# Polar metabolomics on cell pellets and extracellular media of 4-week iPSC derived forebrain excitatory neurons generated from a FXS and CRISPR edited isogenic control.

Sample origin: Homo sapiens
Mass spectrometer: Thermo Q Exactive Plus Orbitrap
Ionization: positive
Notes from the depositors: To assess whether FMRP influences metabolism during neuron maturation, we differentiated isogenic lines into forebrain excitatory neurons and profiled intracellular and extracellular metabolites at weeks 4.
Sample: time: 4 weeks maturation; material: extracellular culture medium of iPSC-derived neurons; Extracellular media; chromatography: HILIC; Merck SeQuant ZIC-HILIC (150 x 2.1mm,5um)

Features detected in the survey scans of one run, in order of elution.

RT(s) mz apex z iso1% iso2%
165 128.090 1.1e5 - - -
165 214.099 9.2e4 - - -
165 124.076 8.8e4 - - -
165 198.124 8.2e4 - - -
165 200.128 6.6e4 - - -
167 210.197 2.7e5 - - -
167 101.035 1.7e5 - - -
167 105.045 1.6e5 - - -
167 98.984 9.9e4 - - -
167 365.207 9.6e4 - - -
167 630.194 8.4e4 - - -
167 133.076 7.7e4 - - -
167 163.133 6.6e4 - - -
168 130.086 3.0e5 - - -
168 138.091 2.2e5 - - -
168 89.060 1.7e5 - - -
168 171.145 8.4e4 - - -
169 441.124 1.0e5 - - -
169 194.104 6.1e4 - - -
171 283.122 3.8e5 - - -
171 175.087 3.5e5 - - -
171 128.082 3.1e5 - - -
171 438.057 1.3e5 - - -
171 150.055 1.2e5 - - -
171 244.060 1.2e5 - - -
171 127.123 1.1e5 - - -
171 205.109 1.0e5 - - -
171 186.124 1.0e5 - - -
171 84.536 1.0e5 - - -
171 133.105 1.0e5 - - -
171 212.090 9.2e4 - - -
171 180.139 9.1e4 - - -
171 139.062 8.4e4 - - -
171 206.067 8.3e4 - - -
171 140.057 8.2e4 - - -
171 152.057 7.6e4 - - -
172 100.076 5.3e5 - - -
172 100.051 3.5e5 - - -
172 168.123 3.0e5 - - -
172 148.087 2.9e5 - - -
172 199.108 1.6e5 - - -
172 135.067 1.5e5 - - -
172 141.077 1.2e5 - - -
172 165.102 9.0e4 - - -
172 143.118 8.3e4 - - -
172 170.096 7.9e4 - - -
172 101.060 7.1e4 - - -
174 137.082 4.8e5 - - -
174 145.097 3.4e5 - - -
174 202.108 2.8e5 - - -
174 222.099 2.8e5 - - -
174 84.045 2.0e5 - - -
174 84.056 1.9e5 - - -
174 208.110 1.5e5 - - -
174 155.154 1.4e5 - - -
174 202.073 1.3e5 - - -
174 144.077 1.2e5 - - -
174 906.258 1.2e5 - - -
174 71.049 1.1e5 - - -
174 169.134 1.1e5 - - -
174 224.150 1.1e5 - - -
174 154.086 1.1e5 - - -
174 224.221 1.0e5 - - -
174 154.123 9.2e4 - - -
174 137.107 9.1e4 - - -
174 460.040 8.9e4 - - -
174 224.083 8.5e4 - - -
174 187.108 8.4e4 - - -
174 663.454 6.4e4 - - -
175 125.071 5.9e5 - - -
175 204.088 3.3e5 - - -
175 155.070 1.9e5 - - -
175 220.083 1.5e5 - - -
175 834.239 1.4e5 - - -
175 142.098 1.2e5 - - -
175 398.233 9.7e4 - - -
175 135.081 8.5e4 - - -
175 109.051 8.1e4 - - -
175 192.102 7.2e4 - - -
177 136.087 6.3e5 - - -
177 109.076 3.7e5 - - -
177 126.103 2.4e5 - - -
177 98.061 2.2e5 - - -
177 445.223 2.2e5 - - -
177 101.108 1.5e5 - - -
177 99.067 1.4e5 - - -
177 178.098 1.3e5 - - -
177 173.129 1.2e5 - - -
177 187.098 1.1e5 - - -
177 161.071 1.1e5 - - -
177 130.098 9.6e4 - - -
177 435.201 8.9e4 - - -
178 125.082 5.5e5 - - -
178 71.049 1.3e5 - - -
178 182.093 1.2e5 - - -
178 73.312 1.2e5 - - -
178 128.144 1.1e5 - - -
178 128.954 8.8e4 - - -
178 125.091 8.7e4 - - -
178 173.082 8.4e4 - - -
